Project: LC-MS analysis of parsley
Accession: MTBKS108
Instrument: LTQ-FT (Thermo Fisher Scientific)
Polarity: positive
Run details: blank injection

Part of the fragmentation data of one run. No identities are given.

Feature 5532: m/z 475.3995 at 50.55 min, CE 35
(207.7905, 62%); (255.1721, 48%); (317.1482, 57%); (318.8803, 57%); (331.1402, 48%); (365.0304, 86%); (376.2398, 57%); (416.2252, 53%); (429.1350, 86%); (432.9566, 48%); (434.2663, 62%); (447.3754, 38%); (456.7142, 76%); (457.3296, 100%)

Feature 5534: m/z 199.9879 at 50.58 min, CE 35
(82.9669, 2%); (83.9949, 3%); (94.9649, 2%); (153.0633, 2%); (158.8123, 100%); (181.9473, 6%)

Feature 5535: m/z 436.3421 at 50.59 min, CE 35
(185.1261, 4%); (208.2217, 5%); (210.1280, 9%); (276.7604, 5%); (294.2058, 4%); (304.2066, 4%); (311.3158, 12%); (315.0345, 5%); (371.9619, 3%); (373.3942, 5%); (390.9377, 100%); (393.3977, 8%); (394.7499, 5%); (397.9121, 5%); (408.3062, 6%); (417.0239, 7%); (418.3254, 23%)

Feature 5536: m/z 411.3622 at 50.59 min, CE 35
(143.0731, 20%); (156.9397, 100%); (163.1641, 18%); (175.2073, 35%); (183.1199, 20%); (191.2432, 17%); (197.2040, 54%); (201.2320, 22%); (210.9337, 20%); (215.1611, 29%); (225.1024, 15%); (229.2832, 19%); (257.2616, 50%); (271.1595, 19%); (281.1327, 22%); (310.2295, 38%); (313.3795, 25%); (314.9491, 24%); (337.8795, 26%); (370.1121, 83%); (383.4204, 37%); (387.8758, 22%)

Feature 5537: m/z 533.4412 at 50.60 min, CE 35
(238.9337, 39%); (282.7176, 67%); (283.3333, 97%); (299.2493, 32%); (339.6765, 41%); (426.6976, 59%); (441.3024, 21%); (471.9862, 38%); (489.1111, 100%); (504.4156, 26%); (514.9641, 41%); (515.7964, 35%); (523.8640, 53%); (524.5421, 56%)

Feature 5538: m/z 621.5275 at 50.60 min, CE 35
(254.1155, 12%); (312.9191, 100%); (579.5964, 15%); (585.5227, 20%); (586.1275, 26%); (603.4958, 41%)

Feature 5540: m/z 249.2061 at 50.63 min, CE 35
(114.9370, 44%); (116.9102, 7%); (135.0541, 2%); (173.0344, 100%); (175.0859, 7%); (193.1590, 2%); (207.7955, 3%); (231.2117, 10%)

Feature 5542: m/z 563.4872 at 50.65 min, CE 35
(232.7776, 14%); (254.7483, 21%); (270.9900, 28%); (313.2231, 35%); (325.6542, 12%); (370.9625, 13%); (395.3714, 12%); (500.0272, 15%); (507.0359, 12%); (516.9214, 17%); (519.5645, 15%); (522.0067, 20%); (531.6265, 30%); (544.9940, 100%); (546.1450, 12%)

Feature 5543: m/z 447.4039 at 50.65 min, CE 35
(254.2077, 18%); (254.9714, 65%); (297.7369, 34%); (313.2835, 41%); (323.1432, 12%); (345.0751, 25%); (350.2409, 12%); (370.9107, 19%); (384.7527, 20%); (390.4270, 10%); (402.2863, 16%); (406.3031, 19%); (416.4504, 44%); (423.7506, 20%); (429.3088, 100%)

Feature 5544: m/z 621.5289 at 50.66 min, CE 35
(313.2396, 100%); (371.0624, 35%); (397.4731, 27%); (490.5181, 25%); (504.0779, 35%); (524.4238, 54%); (568.3301, 63%); (575.0237, 19%); (596.6893, 62%); (603.7088, 19%)

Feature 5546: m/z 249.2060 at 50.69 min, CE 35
(114.9240, 29%); (116.9753, 14%); (173.0688, 100%); (175.1025, 7%); (190.9844, 2%); (203.0875, 4%); (221.1428, 7%); (231.0581, 13%)

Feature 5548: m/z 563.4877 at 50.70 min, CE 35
(213.0553, 18%); (226.8527, 18%); (279.1983, 18%); (312.0846, 20%); (313.1860, 70%); (325.0070, 45%); (371.2872, 23%); (390.3380, 29%); (442.1516, 27%); (492.4625, 22%); (517.2640, 72%); (528.7214, 100%); (545.3072, 72%); (546.0865, 29%)

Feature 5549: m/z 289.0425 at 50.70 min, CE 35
(109.1156, 5%); (123.0166, 8%); (134.0243, 8%); (146.8781, 6%); (156.9848, 8%); (162.8620, 6%); (171.1450, 18%); (189.1647, 5%); (194.7915, 12%); (200.9154, 5%); (243.2065, 14%); (245.9702, 100%); (247.1742, 17%); (248.0382, 55%); (252.1721, 6%); (256.8751, 11%); (271.2861, 95%); (272.2638, 16%)

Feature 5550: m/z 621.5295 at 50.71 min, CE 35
(313.1458, 100%); (339.7491, 30%); (357.2435, 44%); (369.6872, 35%); (428.1403, 35%); (478.9906, 29%); (487.4268, 51%); (601.2881, 77%); (602.6779, 41%); (603.3151, 30%); (604.6960, 50%)

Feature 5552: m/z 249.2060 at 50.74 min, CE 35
(100.9806, 6%); (114.8512, 30%); (116.9537, 10%); (173.0668, 100%); (175.0203, 10%); (193.0242, 3%); (203.1046, 3%); (207.9850, 3%); (220.9218, 2%); (231.1297, 16%); (240.2634, 6%)

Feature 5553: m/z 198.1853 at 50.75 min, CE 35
(66.9259, 11%); (71.8871, 17%); (78.9280, 10%); (80.9081, 49%); (82.8852, 100%); (92.9538, 45%); (94.9615, 52%); (96.9434, 84%); (99.9771, 31%); (106.9800, 67%); (108.9294, 12%); (109.9924, 11%); (110.9608, 36%); (114.0258, 20%); (121.0154, 34%); (123.8739, 11%); (125.0039, 27%); (128.1047, 24%); (135.0269, 13%); (156.9136, 23%); (163.0395, 11%); (180.1361, 33%)

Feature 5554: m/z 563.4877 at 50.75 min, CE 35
(211.1381, 27%); (313.0265, 69%); (324.0954, 64%); (369.9908, 85%); (371.3330, 38%); (438.1754, 64%); (447.6517, 38%); (461.2664, 32%); (462.0534, 24%); (491.4290, 38%); (518.1393, 38%); (521.8596, 27%); (524.1684, 70%); (526.9547, 78%); (532.4588, 32%); (535.0920, 21%); (537.2320, 100%); (544.7913, 67%); (546.8509, 48%); (552.2438, 38%)

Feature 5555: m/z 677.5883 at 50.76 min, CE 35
(251.2060, 54%); (307.3031, 22%); (322.0693, 24%); (348.9473, 32%); (370.4253, 37%); (485.4200, 49%); (531.0804, 100%); (618.8892, 42%); (630.9912, 29%); (654.5850, 19%); (659.3969, 24%)

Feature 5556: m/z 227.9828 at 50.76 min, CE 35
(109.0516, 4%); (140.0614, 3%); (166.1580, 2%); (186.9140, 100%); (191.1958, 2%); (207.0270, 3%); (209.0939, 11%); (210.0904, 11%)

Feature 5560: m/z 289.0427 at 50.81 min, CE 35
(116.9668, 6%); (122.9255, 7%); (146.8596, 6%); (162.9771, 15%); (165.1488, 6%); (167.2085, 4%); (184.2182, 3%); (187.0827, 6%); (189.2052, 3%); (225.2228, 5%); (233.1752, 6%); (239.2107, 5%); (245.9949, 100%); (247.2390, 10%); (247.9421, 52%); (253.1166, 4%); (256.3231, 5%); (269.2437, 7%); (271.2492, 68%); (272.1546, 9%); (275.3424, 4%)

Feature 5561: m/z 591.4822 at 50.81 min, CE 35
(174.8558, 5%); (240.1877, 9%); (309.3129, 100%); (312.2167, 19%); (341.2072, 5%); (395.3934, 11%); (444.4868, 8%); (451.5460, 11%); (492.6895, 13%); (493.3482, 18%); (494.8198, 9%); (506.6524, 10%); (530.1429, 9%); (540.6923, 11%); (550.1195, 11%); (560.8115, 7%); (567.6503, 11%); (573.2339, 59%)

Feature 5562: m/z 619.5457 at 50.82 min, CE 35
(301.3694, 31%); (310.8029, 79%); (339.2192, 26%); (369.2185, 100%); (427.3063, 92%); (473.4611, 37%); (483.1329, 50%); (506.1175, 26%); (521.3066, 37%); (555.2643, 34%); (560.9233, 23%); (576.0984, 56%); (581.6451, 40%); (590.1307, 47%); (591.5450, 39%); (601.4541, 60%); (602.1485, 27%)

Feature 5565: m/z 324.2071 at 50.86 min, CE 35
(212.1250, 4%); (268.1682, 100%); (269.1591, 49%); (307.2710, 4%)

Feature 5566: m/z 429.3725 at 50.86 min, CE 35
(174.0401, 5%); (174.8861, 5%); (221.2731, 11%); (235.2504, 7%); (271.2614, 8%); (275.2536, 10%); (287.0886, 5%); (289.2402, 12%); (297.2596, 6%); (309.2495, 6%); (323.3954, 7%); (324.3091, 4%); (327.3105, 5%); (337.3748, 8%); (353.2627, 5%); (371.2655, 6%); (393.1901, 23%); (406.7059, 5%); (410.6856, 18%); (411.4361, 100%); (412.8730, 5%); (420.3142, 26%)

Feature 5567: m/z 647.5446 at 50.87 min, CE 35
(240.9569, 55%); (332.3409, 66%); (565.7065, 69%); (600.6859, 31%); (622.7083, 80%); (624.3972, 41%); (629.1923, 100%); (629.9899, 45%)

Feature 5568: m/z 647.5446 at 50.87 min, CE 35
(309.3683, 66%); (340.6887, 57%); (416.1716, 57%); (545.4120, 48%); (563.7959, 48%); (621.6671, 97%); (627.3356, 93%); (631.2227, 100%); (632.2249, 61%); (633.0344, 84%)

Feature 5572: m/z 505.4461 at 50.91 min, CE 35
(232.9295, 62%); (235.1178, 43%); (255.2090, 74%); (282.2682, 100%); (313.0818, 82%); (387.2175, 25%); (391.2454, 41%); (420.1886, 62%); (429.4424, 20%); (459.2480, 84%); (461.4996, 29%); (464.3598, 25%); (469.1182, 32%); (469.9654, 27%); (482.7282, 25%); (486.8663, 56%); (488.5021, 81%); (490.8376, 48%); (497.4239, 50%)

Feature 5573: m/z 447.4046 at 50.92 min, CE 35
(207.2097, 12%); (209.0698, 13%); (255.0992, 45%); (270.9019, 15%); (279.1305, 16%); (296.2775, 26%); (310.8689, 22%); (312.2676, 12%); (313.1809, 96%); (371.9937, 16%); (383.9770, 18%); (401.1030, 39%); (412.2469, 16%); (419.3065, 11%); (429.2876, 100%); (433.0814, 21%); (437.8581, 16%); (438.4799, 16%)

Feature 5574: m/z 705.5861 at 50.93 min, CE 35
(635.0543, 59%); (643.3538, 27%); (687.1310, 37%); (693.4250, 100%); (695.8734, 81%)

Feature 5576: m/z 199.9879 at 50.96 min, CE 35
(158.9230, 100%); (172.2146, 3%); (181.0837, 2%); (181.9935, 8%)

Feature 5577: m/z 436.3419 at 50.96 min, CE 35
(133.0721, 3%); (153.1237, 4%); (259.1043, 8%); (262.2234, 6%); (284.7882, 6%); (314.2689, 3%); (331.2237, 5%); (336.3907, 3%); (342.2858, 18%); (372.2155, 3%); (373.0675, 4%); (391.2141, 100%); (394.7341, 16%); (403.7659, 5%); (408.6966, 6%); (414.8004, 7%); (418.0657, 34%); (419.0557, 17%)

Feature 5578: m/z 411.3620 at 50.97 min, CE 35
(149.0566, 6%); (168.9897, 5%); (175.0653, 13%); (176.9792, 15%); (185.1047, 7%); (195.1198, 5%); (203.1512, 10%); (241.2324, 13%); (247.2186, 5%); (253.3167, 8%); (259.2024, 6%); (262.0721, 5%); (271.0988, 9%); (283.2664, 5%); (310.3694, 7%); (320.9931, 5%); (327.3580, 10%); (338.7282, 6%); (341.1151, 8%); (367.2007, 7%); (370.8197, 11%); (393.3770, 100%)

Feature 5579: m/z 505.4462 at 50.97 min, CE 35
(255.1593, 31%); (273.1356, 61%); (309.2999, 46%); (313.0948, 100%); (321.3027, 45%); (341.2048, 21%); (386.3625, 23%); (405.1813, 38%); (407.3969, 21%); (446.2765, 18%); (459.0702, 89%); (463.9626, 27%); (467.1320, 25%); (476.4554, 84%); (477.1697, 53%); (488.5290, 36%)

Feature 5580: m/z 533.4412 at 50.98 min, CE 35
(209.1132, 40%); (240.9949, 36%); (282.3442, 71%); (387.4344, 44%); (433.2050, 100%); (462.3246, 36%); (505.3610, 36%); (509.8010, 81%); (515.2968, 56%)

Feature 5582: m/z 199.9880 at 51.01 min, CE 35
(83.0094, 3%); (158.8488, 100%); (182.1610, 3%)

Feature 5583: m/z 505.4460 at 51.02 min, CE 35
(255.0755, 93%); (277.7650, 22%); (313.3156, 25%); (335.6938, 33%); (371.3654, 29%); (393.2459, 21%); (413.6716, 21%); (442.3369, 21%); (447.7458, 19%); (458.8048, 19%); (463.4305, 39%); (464.1222, 23%); (469.4514, 41%); (485.1665, 27%); (487.3036, 100%); (489.2276, 25%); (495.8947, 30%); (496.9182, 37%)

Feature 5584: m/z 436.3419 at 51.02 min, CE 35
(148.8564, 3%); (158.1222, 3%); (214.8910, 3%); (240.1742, 5%); (315.2155, 7%); (329.3508, 3%); (331.2534, 6%); (387.7236, 4%); (391.1743, 100%); (395.3586, 4%); (406.9251, 5%); (409.0242, 4%); (418.3129, 9%); (419.2167, 24%); (421.0027, 3%); (430.7664, 6%)

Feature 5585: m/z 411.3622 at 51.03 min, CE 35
(133.0381, 5%); (144.9760, 5%); (155.1235, 5%); (156.9495, 13%); (188.9636, 5%); (191.1212, 5%); (215.2479, 8%); (249.2061, 5%); (253.2014, 11%); (271.3375, 8%); (319.1199, 5%); (326.2626, 5%); (336.2181, 5%); (365.3867, 8%); (367.2812, 11%); (367.9055, 5%); (369.7828, 18%); (370.3831, 5%); (384.2539, 7%); (390.3259, 11%); (393.3873, 100%); (394.1484, 14%)

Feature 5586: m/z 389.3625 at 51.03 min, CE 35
(125.1694, 7%); (227.1765, 6%); (244.0087, 5%); (255.0132, 47%); (269.9991, 6%); (282.1244, 6%); (286.9397, 8%); (301.1209, 15%); (313.1489, 52%); (335.2385, 10%); (342.9485, 16%); (347.8298, 25%); (365.3602, 9%); (366.0487, 10%); (369.0029, 8%); (370.1275, 6%); (371.2783, 100%)

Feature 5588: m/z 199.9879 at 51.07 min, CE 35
(98.0618, 4%); (113.9774, 2%); (158.8925, 100%); (172.0577, 2%); (182.1341, 3%)

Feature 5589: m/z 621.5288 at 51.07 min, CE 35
(233.0521, 18%); (254.2077, 20%); (313.3615, 22%); (371.2532, 100%); (383.3926, 42%); (411.3275, 17%); (575.1885, 22%); (580.2253, 36%); (585.2096, 32%); (603.7213, 69%); (612.2906, 85%)

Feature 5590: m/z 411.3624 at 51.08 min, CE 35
(135.0121, 4%); (141.1315, 4%); (147.1857, 6%); (157.1703, 4%); (183.2276, 6%); (197.2112, 15%); (211.2106, 5%); (225.1319, 7%); (233.2029, 5%); (257.2776, 9%); (267.3304, 14%); (310.3722, 6%); (313.1061, 4%); (325.0983, 5%); (349.4258, 7%); (352.3427, 5%); (361.1345, 4%); (365.3994, 6%); (367.2502, 5%); (369.7250, 14%); (370.3292, 15%); (393.3483, 100%)

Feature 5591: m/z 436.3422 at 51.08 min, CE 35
(149.1558, 6%); (212.0098, 6%); (228.7792, 3%); (247.2762, 6%); (253.3091, 6%); (284.0258, 5%); (300.1478, 4%); (332.1741, 4%); (377.9534, 10%); (391.2201, 100%); (392.1283, 4%); (394.9319, 5%); (412.6572, 6%); (414.8838, 6%); (418.0189, 33%); (418.8177, 11%); (427.2532, 11%); (428.4130, 4%)

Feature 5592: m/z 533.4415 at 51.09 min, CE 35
(182.8146, 40%); (295.2520, 46%); (341.2661, 73%); (364.3849, 32%); (412.0214, 38%); (435.4655, 50%); (441.3199, 30%); (453.2900, 53%); (486.8695, 38%); (490.3848, 35%); (505.0792, 43%); (515.1022, 87%); (516.1899, 100%)

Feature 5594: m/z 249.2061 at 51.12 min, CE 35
(100.8920, 4%); (114.9161, 37%); (116.9705, 11%); (173.0101, 100%); (175.1396, 11%); (193.0280, 4%); (202.8370, 3%); (207.8422, 6%); (220.9864, 4%); (231.1607, 14%)

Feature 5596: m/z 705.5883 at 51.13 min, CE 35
(370.0256, 48%); (561.5203, 100%); (619.5661, 41%); (689.4841, 45%)

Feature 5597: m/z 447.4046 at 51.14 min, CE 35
(130.1351, 5%); (177.1106, 6%); (181.1783, 7%); (193.1386, 5%); (197.2338, 6%); (254.9262, 17%); (264.0613, 4%); (313.2057, 24%); (366.2863, 14%); (385.7749, 7%); (390.1514, 8%); (403.4460, 4%); (405.8404, 10%); (420.4325, 8%); (429.3891, 100%); (436.3676, 6%); (438.1236, 12%)

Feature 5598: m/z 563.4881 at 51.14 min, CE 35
(255.2546, 78%); (312.8396, 39%); (325.2566, 60%); (371.0895, 85%); (467.1577, 47%); (489.2935, 33%); (492.7617, 26%); (503.3247, 55%); (505.4833, 85%); (506.3777, 38%); (517.3354, 38%); (518.0524, 46%); (521.9922, 24%); (535.4719, 24%); (545.1003, 100%); (546.0350, 36%); (554.7032, 52%)

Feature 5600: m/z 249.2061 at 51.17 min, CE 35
(100.9101, 6%); (114.9423, 36%); (117.0319, 9%); (159.1405, 2%); (172.9432, 100%); (175.0654, 9%); (191.1215, 4%); (202.9658, 4%); (207.9324, 5%); (231.0088, 13%)

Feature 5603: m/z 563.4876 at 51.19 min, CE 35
(233.0920, 57%); (255.1880, 68%); (311.9595, 31%); (312.6664, 29%); (325.3451, 41%); (327.2892, 41%); (371.0162, 100%); (387.3121, 53%); (502.1503, 34%); (541.2925, 47%); (542.7111, 44%); (544.3817, 34%); (545.0460, 46%)

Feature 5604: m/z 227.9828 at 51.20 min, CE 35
(181.2001, 2%); (186.9352, 100%); (191.2150, 4%); (207.1453, 5%); (209.2426, 6%); (210.1302, 9%)

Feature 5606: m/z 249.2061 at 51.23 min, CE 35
(100.9054, 6%); (114.9062, 29%); (117.0548, 9%); (136.9700, 2%); (173.0044, 100%); (175.0149, 8%); (188.9794, 4%); (191.0706, 3%); (204.9495, 2%); (207.9880, 4%); (231.1078, 13%)

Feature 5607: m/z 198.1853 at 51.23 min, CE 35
(68.9098, 48%); (71.9168, 24%); (78.9145, 24%); (81.0040, 47%); (82.9787, 100%); (85.0651, 16%); (85.9849, 14%); (92.9637, 30%); (94.9834, 46%); (96.9986, 100%); (99.9297, 55%); (107.0249, 61%); (110.9778, 33%); (114.0099, 23%); (120.9561, 70%); (124.9771, 21%); (128.0508, 22%); (135.1550, 14%); (156.9281, 33%); (163.0432, 17%); (170.1726, 19%); (180.1079, 37%)

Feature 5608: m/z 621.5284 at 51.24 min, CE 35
(291.2512, 37%); (341.1409, 22%); (371.2593, 22%); (372.2959, 22%); (471.3438, 20%); (545.3135, 20%); (550.7694, 22%); (575.4517, 22%); (579.6039, 24%); (588.1072, 100%); (595.2288, 20%); (598.0535, 27%); (600.9600, 36%); (603.0761, 22%); (604.4980, 19%)

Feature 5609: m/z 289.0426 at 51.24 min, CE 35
(120.9027, 8%); (130.0064, 10%); (163.0689, 8%); (171.0464, 21%); (174.1137, 7%); (176.9825, 15%); (197.2273, 7%); (207.0002, 12%); (212.1618, 12%); (216.9402, 11%); (228.9845, 19%); (233.2320, 8%); (243.0724, 19%); (246.1229, 100%); (248.0544, 51%); (261.3105, 10%); (268.1662, 13%); (270.2411, 89%); (271.2587, 83%); (272.2253, 21%); (279.2668, 9%); (280.1680, 8%)

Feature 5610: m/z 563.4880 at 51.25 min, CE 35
(251.1767, 41%); (312.0917, 22%); (313.2906, 100%); (340.3685, 25%); (371.1042, 22%); (457.1515, 34%); (463.8884, 48%); (504.2912, 32%); (517.7409, 29%); (535.7270, 29%); (545.5871, 34%)

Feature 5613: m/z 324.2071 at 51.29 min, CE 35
(212.1594, 4%); (268.1555, 100%); (269.2539, 58%); (307.1473, 6%)

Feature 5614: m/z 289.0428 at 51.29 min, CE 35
(107.0860, 5%); (137.0087, 7%); (171.1743, 13%); (180.2174, 5%); (224.9097, 22%); (243.1341, 10%); (246.0298, 89%); (248.1199, 47%); (253.2778, 22%); (271.1752, 100%); (272.0300, 6%); (276.8488, 5%)

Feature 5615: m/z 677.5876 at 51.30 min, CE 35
(343.3115, 29%); (385.1393, 29%); (571.4678, 29%); (643.4621, 47%); (659.2404, 38%); (664.4161, 100%)

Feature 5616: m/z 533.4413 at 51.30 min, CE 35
(337.2458, 15%); (341.1844, 12%); (381.0073, 12%); (402.8544, 27%); (405.7222, 21%); (420.0696, 20%); (421.1426, 20%); (423.4329, 16%); (439.4193, 27%); (462.7382, 16%); (479.1147, 17%); (505.1662, 31%); (515.4928, 100%)
